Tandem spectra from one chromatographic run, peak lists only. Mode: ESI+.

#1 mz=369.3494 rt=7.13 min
[83.0476 10; 86.0944 22; 95.0845 11; 132.1024 14; 133.0990 12; 134.1068 10; 135.1157 17; 171.1204 15; 189.1630 14; 203.1797 13; 233.2258 14; 273.2628 13; 319.8494 10; 369.3505 100]

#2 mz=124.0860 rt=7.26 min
[123.0906 11; 124.0419 7; 124.0864 100]

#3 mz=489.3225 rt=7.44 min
[89.0586 10; 133.0873 9; 166.0894 17; 177.1142 5; 178.1128 4; 188.1036 9; 211.2513 3; 232.1379 3; 289.1727 4; 373.2160 5; 478.3314 6; 478.8284 4; 487.3544 6; 489.3234 100]

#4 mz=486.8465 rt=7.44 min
[85.0991 47; 89.0593 60; 133.0849 49; 166.0883 37; 210.1185 100; 221.1395 31; 232.1301 35; 298.1608 31; 333.1893 39; 373.2126 91; 373.7138 88; 475.8639 34; 476.8496 35; 485.3422 76]

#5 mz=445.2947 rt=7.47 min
[85.1027 4; 97.1014 3; 133.0852 8; 147.1142 3; 177.1134 4; 178.1105 4; 215.1808 3; 329.1875 5; 329.6902 3; 371.2208 4; 429.3371 3; 437.2550 4; 443.3441 4; 445.2974 100]

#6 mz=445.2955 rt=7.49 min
[124.0796 11; 143.1196 8; 179.1028 10; 187.1450 8; 205.1202 8; 219.1300 7; 324.8214 8; 329.6906 9; 391.1895 11; 414.7440 8; 429.3423 19; 434.7946 10; 443.3319 13; 445.2968 100]

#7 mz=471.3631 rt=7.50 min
[128.1128 6; 144.0801 6; 170.0527 5; 188.0712 13; 191.1668 6; 205.0862 8; 249.1806 6; 287.1275 5; 295.2301 10; 348.2865 5; 415.2580 8; 451.3246 7; 469.3404 9; 471.3653 100]

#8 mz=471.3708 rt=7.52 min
[89.0580 9; 102.0658 6; 137.1402 5; 146.0588 4; 184.9552 5; 188.0652 10; 205.0982 7; 239.2354 4; 303.1299 5; 304.1332 5; 413.3399 6; 423.2736 7; 469.3089 29; 471.3642 100]

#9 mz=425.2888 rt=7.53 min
[83.0831 5; 101.0209 5; 137.0863 4; 175.1382 4; 184.1209 5; 187.1501 6; 237.0156 5; 335.1676 6; 379.3103 4; 406.3409 4; 407.3657 4; 410.9350 5; 423.3864 4; 425.2887 100]

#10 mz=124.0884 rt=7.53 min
[79.0559 10; 80.0469 4; 124.0855 100]

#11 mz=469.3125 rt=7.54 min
[89.0605 1; 172.1080 1; 205.0964 1; 222.0387 1; 267.1451 1; 274.2647 1; 292.1345 1; 315.2924 1; 449.0288 1; 467.2531 1; 467.2986 1; 467.3408 1; 467.8081 1; 469.3129 100]

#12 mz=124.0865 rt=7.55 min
[83.0586 5; 124.0849 100]

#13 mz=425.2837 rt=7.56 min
[85.0285 14; 95.0908 8; 117.0870 8; 131.0720 6; 197.1094 6; 211.2204 8; 217.1197 6; 230.1443 7; 233.2313 5; 292.1826 9; 368.2799 7; 380.3864 8; 423.3494 8; 425.2810 100]

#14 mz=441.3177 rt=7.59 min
[123.0821 3; 149.1288 2; 161.1299 2; 163.8913 3; 179.1800 2; 268.8495 2; 363.7779 2; 367.3927 2; 383.3150 1; 413.3468 2; 438.5050 2; 439.2321 1; 439.3796 2; 441.3179 100]

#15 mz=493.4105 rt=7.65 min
[83.0839 11; 85.1023 12; 89.0586 66; 133.0845 58; 177.1120 41; 221.1369 8; 255.2714 10; 283.1773 49; 283.2648 100; 284.1772 15; 284.2676 16; 299.2982 8; 477.3744 8; 493.4139 71]

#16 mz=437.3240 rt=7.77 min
[98.9829 71; 118.0675 3; 225.2558 3; 267.1718 4; 318.1928 6; 435.3158 5; 435.3641 3; 437.3283 100]

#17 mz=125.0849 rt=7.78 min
[81.0581 65; 84.0425 100; 111.0622 100]

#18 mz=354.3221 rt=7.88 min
[75.0217 17; 99.0600 23; 111.1175 13; 147.0832 14; 149.0985 10; 182.1998 11; 313.2974 21; 317.0129 12; 331.0132 12; 331.2568 12; 331.2997 100; 332.3047 23; 349.3106 12; 354.3198 62]

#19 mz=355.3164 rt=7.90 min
[77.0077 23; 96.0170 11; 101.0401 11; 113.0735 13; 117.0753 22; 149.0990 11; 313.2928 36; 314.3032 12; 331.3036 100; 332.3109 13; 333.2963 16; 338.3479 16; 349.3168 13; 353.3037 10]

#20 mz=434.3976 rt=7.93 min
[78.0322 5; 87.0450 6; 98.9838 100; 116.9944 15; 166.0871 6; 203.1780 5; 237.1469 6; 239.1362 6; 248.0146 5; 267.1788 6; 297.2032 5; 298.0992 4; 418.2271 5; 432.3935 4]

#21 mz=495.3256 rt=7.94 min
[89.0591 13; 98.9818 7; 133.0869 7; 142.0891 5; 177.1071 8; 217.1091 4; 221.1352 7; 269.2992 6; 311.2966 56; 312.2987 11; 353.2227 5; 353.2772 5; 397.2408 6; 495.3218 100]

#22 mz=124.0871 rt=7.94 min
[122.9874 3; 123.0915 12; 124.0864 100]

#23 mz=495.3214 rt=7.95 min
[89.0573 6; 98.0579 6; 98.9816 5; 99.0790 5; 117.0530 4; 133.0816 6; 177.1129 8; 195.1158 5; 210.1113 5; 213.1118 5; 311.3011 8; 312.3040 7; 459.6981 6; 495.3232 100]

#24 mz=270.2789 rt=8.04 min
[269.2678 7; 270.2798 100; 270.3162 33]

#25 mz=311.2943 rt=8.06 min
[99.1162 9; 128.0339 6; 187.0520 5; 187.2411 6; 211.1607 4; 236.7596 4; 267.0969 6; 309.1277 6; 309.3108 5; 311.2959 100]

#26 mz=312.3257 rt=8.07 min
[88.0746 15; 109.1022 3; 156.0547 2; 262.2506 5; 270.3020 4; 275.2786 6; 277.2764 2; 312.3277 100]

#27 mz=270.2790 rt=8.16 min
[83.0850 1; 85.0837 2; 85.0957 1; 86.1020 2; 88.0732 1; 168.0857 1; 172.1762 2; 195.1568 2; 228.2325 2; 230.1328 2; 270.2804 100]

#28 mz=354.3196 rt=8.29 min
[77.0034 5; 89.0439 6; 113.0758 6; 117.0717 10; 132.0937 6; 147.0840 5; 163.1125 5; 259.1234 5; 312.3244 6; 313.2930 13; 331.3015 100; 332.3030 15; 349.3115 12; 354.3200 55]

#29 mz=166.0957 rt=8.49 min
[120.0805 5; 124.0861 56; 125.0655 5; 137.0730 7; 148.0868 4; 166.0955 100]

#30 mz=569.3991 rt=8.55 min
[117.0519 6; 117.0914 8; 167.1187 4; 168.0394 6; 175.1279 8; 214.1620 5; 282.2726 7; 283.2905 6; 310.3086 10; 554.5015 6; 566.0402 7; 566.3326 5; 566.3768 7; 569.4045 100]

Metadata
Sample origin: Homo sapiens
MS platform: maXis impact HD
Study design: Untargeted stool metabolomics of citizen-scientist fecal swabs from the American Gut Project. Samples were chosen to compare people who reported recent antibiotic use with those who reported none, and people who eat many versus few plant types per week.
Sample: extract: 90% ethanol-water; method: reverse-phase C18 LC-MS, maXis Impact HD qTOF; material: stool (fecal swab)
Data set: American Gut Phase 1 - Metabolomics
